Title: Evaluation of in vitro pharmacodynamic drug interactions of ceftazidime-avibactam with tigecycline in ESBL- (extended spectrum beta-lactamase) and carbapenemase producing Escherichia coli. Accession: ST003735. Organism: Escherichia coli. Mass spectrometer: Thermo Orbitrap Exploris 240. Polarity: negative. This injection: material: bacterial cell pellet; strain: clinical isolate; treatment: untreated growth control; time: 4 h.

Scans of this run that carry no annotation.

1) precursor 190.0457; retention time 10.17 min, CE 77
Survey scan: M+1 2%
ProductMz;I
62.4770;28
72.0134;27
77.0286;297
93.2298;30
108.0426;999

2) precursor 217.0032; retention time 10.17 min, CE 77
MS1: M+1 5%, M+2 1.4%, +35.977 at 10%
ProductMz;I
59.0139;999
67.9014;54
174.9931;310
217.0031;119

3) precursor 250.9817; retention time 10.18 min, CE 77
ProductMz;I
55.5798;879
64.9563;999
98.2141;935
113.5746;929
142.3705;965

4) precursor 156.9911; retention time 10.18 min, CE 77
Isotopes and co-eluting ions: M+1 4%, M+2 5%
ProductMz;I
59.0139;999
59.2405;63
70.5524;57
71.8166;63
106.5385;62
112.9233;75
126.4852;53

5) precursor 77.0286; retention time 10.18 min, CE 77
ProductMz;I
51.2727;35
60.7616;34
75.4471;30
77.0287;999

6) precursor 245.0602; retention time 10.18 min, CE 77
ProductMz;I
61.9885;631
86.0519;63
143.0555;136
160.0826;999

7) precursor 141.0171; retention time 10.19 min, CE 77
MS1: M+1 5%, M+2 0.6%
ProductMz;I
59.0140;999

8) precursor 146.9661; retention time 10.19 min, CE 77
ProductMz;I
45.9935;45
61.9885;999

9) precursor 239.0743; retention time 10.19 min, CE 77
ProductMz;I
66.0683;26
77.0286;259
99.9744;22
108.0426;999
154.0632;34

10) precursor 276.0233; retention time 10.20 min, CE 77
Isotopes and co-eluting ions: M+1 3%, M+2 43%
ProductMz;I
139.9295;432
168.9936;999
171.0098;952
187.0043;565
196.9984;476
213.8803;411

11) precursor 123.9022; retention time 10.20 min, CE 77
ProductMz;I
59.3917;89
107.0820;85
123.9025;999

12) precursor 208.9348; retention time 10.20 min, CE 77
ProductMz;I
58.4420;999
168.4755;956
178.3435;985
183.5964;830

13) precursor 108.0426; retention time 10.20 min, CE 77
ProductMz;I
77.0287;999
108.0427;573

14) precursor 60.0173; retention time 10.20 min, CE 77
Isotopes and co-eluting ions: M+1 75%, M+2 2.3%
ProductMz;I
60.0173;999

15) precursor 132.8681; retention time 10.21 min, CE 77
ProductMz;I
43.2798;51
51.4803;49
63.1051;48
71.1234;44
81.8455;43
95.3974;45
123.0265;44
124.0019;48
132.8681;999

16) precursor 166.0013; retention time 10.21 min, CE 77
ProductMz;I
52.5016;149
62.4003;147
68.4000;161
77.0286;240
108.0428;999
112.7649;170
136.2712;178

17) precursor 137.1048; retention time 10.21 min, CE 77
ProductMz;I
43.9601;100
57.9254;112
137.1047;999

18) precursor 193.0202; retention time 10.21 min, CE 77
ProductMz;I
45.9936;21
61.9885;999
77.0288;31
108.0426;140
193.0208;14

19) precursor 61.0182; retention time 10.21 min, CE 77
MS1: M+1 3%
ProductMz;I
48.9625;5
50.9234;5
61.0182;999

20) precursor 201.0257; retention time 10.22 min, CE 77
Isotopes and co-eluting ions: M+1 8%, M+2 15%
ProductMz;I
59.0140;999
91.9190;41
157.0363;93
201.0257;68

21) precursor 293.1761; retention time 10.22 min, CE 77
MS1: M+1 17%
ProductMz;I
192.1157;142
209.1865;101
220.1459;480
221.1553;999
236.1062;537
274.8796;115

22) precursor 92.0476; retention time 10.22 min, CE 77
ProductMz;I
41.5459;128
65.0146;161
92.0478;999

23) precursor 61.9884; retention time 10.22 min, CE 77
ProductMz;I
45.9935;61
61.9885;999

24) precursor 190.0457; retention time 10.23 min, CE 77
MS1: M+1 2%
ProductMz;I
47.8097;41
59.3807;36
77.0286;320
98.0552;36
108.0426;999
110.3836;41

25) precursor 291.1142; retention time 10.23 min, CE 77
ProductMz;I
50.5059;165
78.5166;152
151.8951;147
160.0829;999

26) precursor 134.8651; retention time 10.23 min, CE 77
ProductMz;I
42.0754;40
43.9691;40
55.1261;43
63.1520;44
98.7384;45
134.8656;999

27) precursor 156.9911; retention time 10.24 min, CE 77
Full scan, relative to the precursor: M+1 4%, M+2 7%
ProductMz;I
43.4478;50
58.9106;42
59.0139;999
63.1447;44
66.1196;46
132.5574;48

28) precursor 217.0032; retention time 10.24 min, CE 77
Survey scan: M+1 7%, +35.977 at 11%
ProductMz;I
59.0139;999
104.8606;43
174.9928;258
217.0038;69

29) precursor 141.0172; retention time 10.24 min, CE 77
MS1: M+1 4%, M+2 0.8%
ProductMz;I
59.0139;999

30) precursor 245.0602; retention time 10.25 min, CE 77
ProductMz;I
58.0383;83
61.9885;554
90.9703;86
160.0825;999

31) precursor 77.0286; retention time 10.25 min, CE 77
ProductMz;I
62.1426;69
77.0287;999

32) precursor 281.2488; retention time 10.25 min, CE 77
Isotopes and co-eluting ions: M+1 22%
ProductMz;I
158.9022;94
281.2488;999

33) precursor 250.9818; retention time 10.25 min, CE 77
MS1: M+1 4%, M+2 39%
ProductMz;I
102.7026;845
105.7714;999
157.5014;822

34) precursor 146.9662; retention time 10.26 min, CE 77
ProductMz;I
45.9936;38
61.9885;999
146.9664;11

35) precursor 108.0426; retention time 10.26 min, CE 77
ProductMz;I
77.0287;999
108.0426;421

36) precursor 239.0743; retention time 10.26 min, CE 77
ProductMz;I
77.0288;274
108.0426;999
137.9456;74
154.0619;165
218.2197;77
220.1134;87
239.0720;115

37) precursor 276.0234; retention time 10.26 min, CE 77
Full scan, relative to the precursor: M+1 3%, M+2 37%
ProductMz;I
125.8729;308
168.9941;999
171.0095;974
185.0234;337
196.9998;424
227.0006;398
229.0146;508
274.2291;343

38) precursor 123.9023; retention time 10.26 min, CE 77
ProductMz;I
40.4598;68
57.7909;60
80.2490;60
84.0311;63
123.9023;999

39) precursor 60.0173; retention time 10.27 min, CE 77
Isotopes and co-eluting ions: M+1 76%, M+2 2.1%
ProductMz;I
60.0173;999

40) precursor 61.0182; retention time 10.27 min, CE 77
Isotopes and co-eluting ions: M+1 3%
ProductMz;I
61.0182;999
61.0436;5
